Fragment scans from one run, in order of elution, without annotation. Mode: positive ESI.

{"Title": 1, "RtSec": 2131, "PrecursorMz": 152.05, "data": [[58.0662, 12], [59.0741, 19], [80.0392, 1], [152.0479, 100]]}

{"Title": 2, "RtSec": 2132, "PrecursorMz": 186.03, "data": [[83.0863, 3], [88.0226, 35], [121.0083, 2], [130.9392, 3], [163.0189, 84], [181.0295, 100]]}

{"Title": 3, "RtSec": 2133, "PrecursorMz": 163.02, "data": [[53.9019, 3], [105.0344, 23], [121.0088, 4], [139.0190, 17], [142.8141, 4], [163.0188, 100]]}

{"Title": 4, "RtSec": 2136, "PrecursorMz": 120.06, "data": [[65.0398, 5], [80.8863, 3], [91.0553, 7], [120.0564, 100]]}

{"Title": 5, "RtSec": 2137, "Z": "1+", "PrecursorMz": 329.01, "data": [[98.9851, 100], [174.9931, 36], [176.9902, 13], [218.9741, 3], [239.2179, 3], [250.9999, 5], [252.9979, 12]]}

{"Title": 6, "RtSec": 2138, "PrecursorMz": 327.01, "data": [[73.0220, 3], [84.8695, 3], [98.9850, 100], [174.9931, 63], [211.1170, 3], [251.0001, 23]]}

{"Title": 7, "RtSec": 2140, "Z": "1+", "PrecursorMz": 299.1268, "data": [[57.0710, 4], [130.9392, 41], [187.0019, 100], [240.2663, 4], [243.0640, 16], [279.2592, 5]]}

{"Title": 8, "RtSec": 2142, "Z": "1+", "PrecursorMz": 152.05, "data": [[58.0663, 14], [59.0741, 18], [72.9675, 1], [76.8947, 1], [152.0479, 100]]}

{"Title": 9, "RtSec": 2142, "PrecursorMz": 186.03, "data": [[83.0866, 4], [88.0225, 46], [121.0084, 3], [130.9394, 2], [139.0184, 4], [163.0189, 97], [164.0220, 3], [181.0295, 100], [182.0325, 3]]}

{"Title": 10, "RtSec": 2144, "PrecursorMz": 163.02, "data": [[52.0590, 4], [73.0531, 4], [105.0344, 36], [108.9585, 4], [121.0085, 7], [139.0188, 17], [163.0188, 100]]}

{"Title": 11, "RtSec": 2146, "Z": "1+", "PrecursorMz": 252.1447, "data": [[59.0504, 4], [61.9687, 2], [69.0346, 2], [98.9851, 59], [104.1077, 34], [106.8688, 3], [139.1279, 3], [174.9938, 3], [176.9890, 4], [212.8769, 3], [233.8922, 3], [241.9878, 4], [252.1449, 100]]}

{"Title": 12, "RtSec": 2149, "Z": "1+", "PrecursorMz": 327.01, "data": [[98.9851, 100], [174.9931, 47], [251.0009, 12], [301.3245, 3]]}

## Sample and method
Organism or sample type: Microbacterium_sp
MS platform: Q Exactive
Preparation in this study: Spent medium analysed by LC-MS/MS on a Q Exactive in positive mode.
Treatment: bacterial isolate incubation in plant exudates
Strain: URHA0036
Material: spent medium
Method: Q Exactive, positive mode, LC-MS/MS
Project: Avena isolates exudates uptake
